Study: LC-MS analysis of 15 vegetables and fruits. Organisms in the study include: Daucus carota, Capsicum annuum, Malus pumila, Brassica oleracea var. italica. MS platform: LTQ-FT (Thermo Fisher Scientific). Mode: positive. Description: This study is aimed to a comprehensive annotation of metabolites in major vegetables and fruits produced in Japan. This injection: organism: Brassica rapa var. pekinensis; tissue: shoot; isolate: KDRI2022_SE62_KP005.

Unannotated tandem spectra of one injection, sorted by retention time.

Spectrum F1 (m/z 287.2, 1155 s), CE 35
* 111.0/31
* 124.9/20
* 135.0/26
* 160.9/41
* 163.0/25
* 185.2/22
* 186.8/26
* 199.2/33
* 213.0/22
* 217.1/18
* 218.9/25
* 223.0/39
* 225.0/51
* 227.0/36
* 229.1/20
* 230.9/26
* 241.1/41
* 245.9/23
* 268.9/100
* 274.4/36
* 278.0/39
* 278.7/53

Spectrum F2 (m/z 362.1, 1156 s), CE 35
* 129.9/7
* 148.0/31
* 164.9/13
* 182.0/100
* 187.2/10
* 214.9/46
* 240.9/4
* 281.0/4
* 287.2/3
* 316.2/15
* 318.2/4
* 327.2/8
* 344.0/44
* 345.1/7

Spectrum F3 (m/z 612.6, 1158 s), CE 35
* 355.3/68
* 356.2/26
* 359.1/12
* 369.3/29
* 431.3/100
* 436.8/18
* 483.0/52
* 491.8/16
* 547.8/8
* 576.2/9
* 582.5/11
* 594.9/44

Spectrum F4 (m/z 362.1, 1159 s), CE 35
* 136.1/5
* 148.0/52
* 165.1/6
* 168.9/11
* 182.0/100
* 187.1/26
* 188.2/6
* 215.0/83
* 233.1/4
* 271.5/6
* 281.1/4
* 285.3/8
* 301.0/6
* 316.0/45
* 317.2/5
* 326.3/6
* 342.0/17
* 344.0/37
* 345.0/7
* 354.2/9
* 355.6/5
* 356.4/12

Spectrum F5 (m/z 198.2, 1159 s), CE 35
* 68.9/13
* 71.9/6
* 78.9/8
* 80.9/15
* 82.9/28
* 85.9/7
* 92.9/13
* 94.9/13
* 96.9/31
* 99.9/12
* 107.0/14
* 111.0/8
* 114.0/10
* 121.0/14
* 128.0/8
* 135.1/8
* 152.0/7
* 154.1/7
* 163.0/21
* 170.0/8
* 179.9/100
* 181.0/6

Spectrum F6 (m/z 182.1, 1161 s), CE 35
* 135.9/25
* 164.9/100

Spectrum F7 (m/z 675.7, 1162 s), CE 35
* 494.9/34
* 500.7/34
* 513.9/100
* 532.9/14
* 614.8/27
* 657.3/20

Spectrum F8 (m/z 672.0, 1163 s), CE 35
* 452.4/79
* 480.1/35
* 482.1/100
* 542.0/35
* 542.9/69
* 608.0/54
* 609.2/100

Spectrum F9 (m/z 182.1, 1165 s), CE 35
* 135.9/25
* 164.9/100

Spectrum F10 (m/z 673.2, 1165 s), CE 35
* 330.5/91
* 479.2/55
* 498.7/68
* 544.2/100
* 566.0/96
* 575.9/69
* 584.5/91
* 655.3/100

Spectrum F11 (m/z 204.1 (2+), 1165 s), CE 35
* 59.9/15
* 83.9/4
* 84.9/3
* 95.9/16
* 113.9/52
* 125.9/42
* 126.9/6
* 138.0/22
* 144.0/16
* 145.0/14
* 149.9/6
* 156.0/23
* 158.0/4
* 163.0/18
* 168.0/100
* 176.0/3
* 186.0/62
* 187.0/5

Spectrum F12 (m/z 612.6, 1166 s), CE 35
* 330.2/22
* 358.0/24
* 430.9/17
* 432.1/24
* 482.8/84
* 483.9/36
* 577.0/22
* 594.6/100
* 596.3/60

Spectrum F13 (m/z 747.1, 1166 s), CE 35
* 348.8/26
* 416.2/69
* 460.2/41
* 491.0/50
* 626.7/73
* 649.9/44
* 692.3/35
* 700.8/62
* 717.1/94
* 724.0/100
* 728.9/60

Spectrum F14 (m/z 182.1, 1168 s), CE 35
* 135.9/25
* 164.9/100

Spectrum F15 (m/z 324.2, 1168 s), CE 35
* 212.1/3
* 268.1/100

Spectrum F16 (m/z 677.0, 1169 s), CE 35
* 474.7/22
* 495.1/39
* 547.9/100
* 574.2/27
* 578.6/42
* 585.5/36
* 647.0/92
* 661.0/47

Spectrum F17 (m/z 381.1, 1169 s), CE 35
* 178.1/7
* 200.9/67
* 219.0/61
* 232.7/9
* 252.1/8
* 259.0/12
* 260.6/13
* 271.9/12
* 274.0/16
* 291.0/69
* 292.8/8
* 304.8/8
* 307.0/7
* 309.3/8
* 316.1/8
* 321.0/21
* 335.2/37
* 337.1/10
* 340.0/9
* 363.0/100
* 369.5/29
* 371.0/15

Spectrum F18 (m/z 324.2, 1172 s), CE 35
* 212.1/3
* 268.1/100

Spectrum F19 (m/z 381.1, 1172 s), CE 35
* 115.9/17
* 199.4/17
* 200.8/39
* 218.9/76
* 237.3/18
* 260.8/12
* 264.1/18
* 266.4/12
* 290.0/13
* 291.1/41
* 300.1/48
* 302.7/15
* 307.1/14
* 320.8/33
* 335.0/47
* 338.7/11
* 344.6/12
* 353.1/39
* 363.0/100
* 364.2/32
* 368.4/13
* 369.8/25

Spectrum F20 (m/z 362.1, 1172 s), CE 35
* 136.0/4
* 147.9/33
* 165.1/12
* 182.0/100
* 187.0/20
* 214.5/12
* 215.2/28
* 300.3/4
* 302.0/3
* 316.0/9
* 318.0/3
* 327.3/3
* 331.6/3
* 342.9/4
* 344.2/23
* 345.1/6

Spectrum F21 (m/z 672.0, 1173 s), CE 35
* 467.2/20
* 490.1/45
* 543.2/29
* 550.4/22
* 618.2/21
* 619.3/100
* 626.3/30
* 636.1/52
* 653.8/40

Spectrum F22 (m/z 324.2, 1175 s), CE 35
* 212.1/3
* 268.1/100

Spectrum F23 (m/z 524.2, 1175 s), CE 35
* 165.0/26
* 182.0/100
* 392.2/11
* 395.0/7
* 505.8/8
* 506.9/3

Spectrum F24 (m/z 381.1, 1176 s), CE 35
* 200.2/16
* 200.9/35
* 219.0/85
* 260.8/7
* 266.1/23
* 270.5/23
* 279.7/12
* 289.1/6
* 290.0/13
* 291.1/23
* 306.0/10
* 307.0/16
* 320.9/32
* 335.2/20
* 337.0/15
* 344.9/9
* 351.1/12
* 353.1/27
* 356.2/27
* 363.0/95
* 365.5/25
* 374.9/100

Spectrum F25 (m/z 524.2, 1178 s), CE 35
* 165.0/12
* 182.0/100
* 392.1/6
* 506.3/3

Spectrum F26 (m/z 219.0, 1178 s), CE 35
* 73.9/4
* 89.9/4
* 163.0/4
* 173.0/20
* 177.0/7
* 191.0/100
* 201.0/72
* 202.0/13
* 203.0/6

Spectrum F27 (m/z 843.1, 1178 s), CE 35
* 383.1/32
* 662.1/100
* 701.4/29
* 708.4/34
* 751.7/34
* 797.2/49

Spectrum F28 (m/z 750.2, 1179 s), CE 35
* 436.2/42
* 535.4/22
* 569.2/100
* 629.7/22
* 642.0/31
* 655.8/66
* 661.2/50
* 669.8/76
* 691.2/28
* 727.0/52

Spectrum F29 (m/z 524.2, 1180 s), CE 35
* 165.0/15
* 181.9/100
* 506.1/4

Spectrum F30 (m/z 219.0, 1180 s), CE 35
* 89.9/7
* 117.8/4
* 140.9/5
* 158.9/3
* 173.0/33
* 174.1/6
* 174.9/6
* 176.9/4
* 182.9/5
* 191.0/100
* 200.1/5
* 201.0/60
* 202.0/9
* 203.1/5

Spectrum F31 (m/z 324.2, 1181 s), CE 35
* 213.1/4
* 258.9/3
* 268.1/33
* 269.2/100
* 288.9/11
* 307.0/4

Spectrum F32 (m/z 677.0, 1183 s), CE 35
* 371.3/42
* 381.2/15
* 466.9/17
* 495.0/11
* 515.2/40
* 547.4/56
* 548.1/100
* 578.9/36

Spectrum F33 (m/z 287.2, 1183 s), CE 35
* 110.8/18
* 124.9/9
* 157.2/7
* 160.9/13
* 163.0/26
* 175.0/14
* 185.1/10
* 198.9/27
* 206.9/7
* 212.9/12
* 222.9/33
* 225.0/32
* 228.0/7
* 229.4/15
* 241.0/19
* 242.9/23
* 246.0/32
* 251.0/8
* 259.0/11
* 269.0/100
* 278.6/27
* 280.6/8

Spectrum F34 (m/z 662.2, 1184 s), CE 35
* 193.1/9
* 199.1/6
* 208.8/10
* 269.1/12
* 287.1/39
* 304.9/71
* 313.9/20
* 322.2/11
* 341.0/6
* 351.1/6
* 415.2/31
* 421.0/10
* 435.1/6
* 447.3/8
* 479.0/100
* 492.4/21
* 555.4/17
* 563.8/5
* 573.6/10
* 609.3/11
* 626.7/23
* 641.6/32

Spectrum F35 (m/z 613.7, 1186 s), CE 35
* 355.1/26
* 375.2/24
* 463.3/8
* 479.1/15
* 484.1/100
* 515.2/34
* 516.0/10
* 568.9/49
* 594.8/17
* 595.8/54
* 603.5/69

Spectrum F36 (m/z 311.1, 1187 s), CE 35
* 128.9/4
* 135.9/6
* 174.8/6
* 181.3/3
* 182.1/100
* 212.8/3
* 245.3/5
* 247.4/9
* 254.3/4
* 265.3/18
* 270.1/14
* 275.3/9
* 283.2/4
* 292.8/46
* 294.4/4
* 298.9/5
* 302.1/28

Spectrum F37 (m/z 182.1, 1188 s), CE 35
* 136.0/25
* 164.9/100

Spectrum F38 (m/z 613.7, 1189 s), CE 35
* 293.3/6
* 352.0/15
* 355.1/35
* 432.4/9
* 450.9/25
* 461.6/10
* 467.1/13
* 484.2/100
* 485.4/10
* 514.9/8

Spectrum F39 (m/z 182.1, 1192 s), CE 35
* 135.9/25
* 164.9/100

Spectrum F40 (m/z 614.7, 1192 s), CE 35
* 307.6/9
* 314.2/15
* 355.8/18
* 357.1/17
* 421.2/58
* 422.1/24
* 433.5/18
* 484.0/24
* 485.1/100
* 524.0/9
* 528.9/19
* 551.0/14
* 555.7/14
* 583.4/21
* 597.5/29

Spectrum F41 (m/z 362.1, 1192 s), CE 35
* 135.9/4
* 148.0/19
* 165.1/10
* 180.8/3
* 182.1/100
* 187.0/8
* 214.9/28
* 275.1/8
* 296.5/6
* 308.7/5
* 316.0/17
* 316.6/4
* 321.3/5
* 326.0/4
* 344.1/28
* 345.0/8
* 356.1/13

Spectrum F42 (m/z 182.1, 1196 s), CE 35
* 136.0/25
* 164.9/100

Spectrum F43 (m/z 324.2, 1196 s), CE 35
* 212.0/3
* 268.1/100

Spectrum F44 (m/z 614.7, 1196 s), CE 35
* 307.5/23
* 402.8/27
* 423.4/19
* 432.8/23
* 441.7/29
* 443.6/24
* 453.2/25
* 478.2/66
* 480.6/31
* 483.3/65
* 485.3/34
* 506.5/27
* 516.0/21
* 540.0/100
* 568.1/64
* 571.4/93
* 578.4/87
* 596.1/82

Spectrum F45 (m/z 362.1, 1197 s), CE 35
* 136.0/5
* 146.9/4
* 147.9/23
* 165.0/9
* 181.4/12
* 182.1/100
* 187.1/5
* 215.0/25
* 257.4/4
* 272.0/7
* 281.2/4
* 293.0/6
* 299.1/3
* 301.0/4
* 316.1/20
* 318.2/5
* 336.6/6
* 337.9/7
* 344.0/21
* 345.5/4
* 350.1/6
* 356.5/14

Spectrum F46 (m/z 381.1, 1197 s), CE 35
* 134.0/15
* 147.1/8
* 200.9/20
* 219.0/43
* 235.1/32
* 249.2/11
* 251.2/15
* 261.1/11
* 267.0/8
* 290.9/39
* 293.0/7
* 317.4/11
* 319.2/10
* 334.1/6
* 335.1/71
* 345.3/9
* 346.4/7
* 363.2/100
* 365.2/7
* 369.8/21
* 371.5/15
* 376.0/20

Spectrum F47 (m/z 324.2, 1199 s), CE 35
* 268.1/100

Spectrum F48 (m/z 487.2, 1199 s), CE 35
* 244.1/100

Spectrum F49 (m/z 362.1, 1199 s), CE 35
* 148.0/11
* 165.1/11
* 167.1/4
* 182.0/100
* 187.2/5
* 215.1/14
* 252.3/4
* 288.1/3
* 316.1/9
* 335.4/3
* 344.1/12
* 345.1/3
* 350.3/4
* 351.1/3
* 356.0/9

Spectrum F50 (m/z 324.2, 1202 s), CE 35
* 212.1/4
* 268.1/100

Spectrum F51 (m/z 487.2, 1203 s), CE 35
* 244.1/100

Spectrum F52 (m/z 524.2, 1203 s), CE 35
* 164.9/12
* 182.0/100
* 392.2/4

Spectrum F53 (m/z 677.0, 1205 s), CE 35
* 313.4/100
* 321.0/68
* 448.1/25
* 495.0/38
* 496.0/68
* 531.2/20
* 542.8/21
* 610.9/79
* 649.0/21
* 658.0/71

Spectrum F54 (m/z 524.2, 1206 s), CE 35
* 165.0/7
* 182.0/100
* 364.2/3
* 392.1/5
* 395.1/4
* 466.4/3

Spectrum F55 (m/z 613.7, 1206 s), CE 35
* 200.9/12
* 272.3/17
* 285.1/12
* 422.3/41
* 432.1/100
* 433.1/16
* 448.0/12
* 467.0/40
* 482.0/33
* 484.5/64
* 504.9/14
* 523.1/18
* 528.9/41
* 568.0/46
* 570.1/32
* 584.0/13
* 595.4/68

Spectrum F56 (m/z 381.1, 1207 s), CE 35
* 175.6/13
* 201.0/54
* 219.1/38
* 238.3/11
* 239.0/14
* 273.1/17
* 275.7/36
* 289.3/41
* 290.6/26
* 292.0/21
* 310.6/17
* 318.3/15
* 321.0/44
* 335.2/30
* 336.9/20
* 345.4/39
* 361.1/26
* 362.2/27
* 363.0/100
* 365.1/16
* 368.6/36
* 373.0/14

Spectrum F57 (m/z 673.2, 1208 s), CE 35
* 331.1/51
* 433.4/42
* 489.2/44
* 491.8/34
* 544.1/61
* 605.3/47
* 626.6/100

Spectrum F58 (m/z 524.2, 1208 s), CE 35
* 165.0/10
* 182.0/100
* 344.2/5
* 346.1/4
* 362.0/3
* 392.3/5
* 426.0/4
* 506.4/4

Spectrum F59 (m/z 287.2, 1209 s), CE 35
* 124.8/18
* 149.1/34
* 183.0/6
* 189.2/12
* 199.0/23
* 200.9/6
* 204.0/8
* 206.3/10
* 212.1/7
* 223.1/28
* 224.3/7
* 224.9/24
* 227.0/15
* 240.8/26
* 242.1/12
* 245.6/17
* 251.1/13
* 259.2/11
* 259.9/8
* 269.1/100
* 278.6/35
* 281.0/22

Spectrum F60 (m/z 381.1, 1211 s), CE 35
* 200.8/17
* 218.9/10
* 239.2/4
* 248.9/8
* 273.0/8
* 285.1/3
* 290.5/8
* 301.5/7
* 305.1/14
* 315.1/4
* 320.7/11
* 324.4/4
* 333.6/7
* 335.1/11
* 352.6/5
* 357.6/16
* 362.3/11
* 363.1/100
* 364.0/5
* 369.8/20
* 374.8/15
* 375.5/6
